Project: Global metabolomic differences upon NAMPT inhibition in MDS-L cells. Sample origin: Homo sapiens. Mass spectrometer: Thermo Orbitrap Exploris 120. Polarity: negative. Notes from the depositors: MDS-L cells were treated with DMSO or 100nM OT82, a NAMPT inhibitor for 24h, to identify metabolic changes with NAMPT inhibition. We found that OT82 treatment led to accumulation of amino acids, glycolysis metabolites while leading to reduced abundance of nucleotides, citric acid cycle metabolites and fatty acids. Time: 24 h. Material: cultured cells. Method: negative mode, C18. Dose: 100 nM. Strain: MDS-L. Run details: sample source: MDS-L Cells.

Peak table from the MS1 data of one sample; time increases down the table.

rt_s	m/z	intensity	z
172	323.220	7.4e4	-
172	204.973	6.7e4	-
172	257.139	5.5e4	-
172	116.893	4.9e4	-
172	715.610	4.3e4	-
172	223.798	4.3e4	-
172	303.109	4.2e4	-
172	113.024	3.6e4	-
172	417.211	3.4e4	-
172	501.282	3.4e4	-
172	862.553	3.3e4	-
172	288.778	3.1e4	-
172	750.544	3.1e4	-
172	181.014	3.0e4	-
172	140.986	1.0e5	-
172	617.482	6.1e4	-
172	524.276	5.8e4	-
172	221.800	4.1e4	-
173	129.976	6.6e4	-
173	361.278	3.6e4	-
173	258.864	3.5e4	-
173	155.035	3.4e4	-
173	218.858	3.0e4	-
173	329.161	2.8e4	-
173	143.071	1.3e5	-
173	217.072	9.0e4	-
173	339.327	6.2e4	-
173	157.872	5.2e4	-
173	147.019	4.6e4	-
173	257.176	4.3e4	-
173	740.523	4.2e4	-
173	247.082	3.8e4	-
173	128.933	3.6e4	-
173	104.954	3.4e4	-
173	225.113	3.1e4	-
173	616.357	2.8e4	-
173	87.009	2.9e5	-
173	500.278	1.1e5	-
173	594.376	1.1e5	-
173	184.916	5.5e4	-
173	714.508	4.8e4	-
173	317.161	4.2e4	-
173	227.074	4.1e4	-
173	249.153	3.9e4	-
173	527.253	3.7e4	-
173	185.045	3.7e4	-
173	159.919	3.6e4	-
173	316.779	3.6e4	-
173	165.056	3.6e4	-
173	233.103	3.2e4	-
173	116.905	2.9e4	-
174	171.066	6.5e4	-
174	116.964	4.3e4	-
174	78.959	2.9e4	-
174	116.913	4.6e4	-
174	215.859	3.3e4	-
174	187.134	3.2e4	-
174	79.030	1.3e5	-
174	381.337	7.1e4	-
174	373.297	6.7e4	-
175	124.002	7.2e4	-
175	404.328	4.4e4	-
175	149.945	4.1e4	-
175	211.060	3.4e4	-
175	249.078	3.3e4	-
175	516.391	1.6e5	-
175	143.991	1.3e5	-
175	198.932	1.1e5	-
175	269.249	6.4e4	-
175	536.406	4.4e4	-
175	271.082	4.2e4	-
175	80.002	3.9e4	-
175	365.342	9.4e4	-
175	240.077	5.8e4	-
175	155.071	4.8e4	-
175	450.271	4.4e4	-
175	99.009	4.0e4	-
175	128.942	3.7e4	-
175	327.254	3.1e4	-
175	128.933	2.8e4	-
175	399.097	6.8e4	-
175	802.560	4.2e4	-
175	865.572	3.7e4	-
175	320.190	3.5e4	-
176	87.009	2.6e5	-
176	212.979	4.7e4	-
176	704.569	4.7e4	-
176	185.045	4.5e4	-
176	213.113	4.1e4	-
176	585.360	3.6e4	-
176	223.798	3.4e4	-
176	243.160	3.4e4	-
176	159.919	3.3e4	-
176	116.952	3.0e4	-
176	180.957	3.0e4	-
176	337.236	3.0e4	-
176	96.009	2.9e4	-
176	246.106	2.9e4	-
176	127.077	2.8e4	-
176	367.270	7.0e4	-
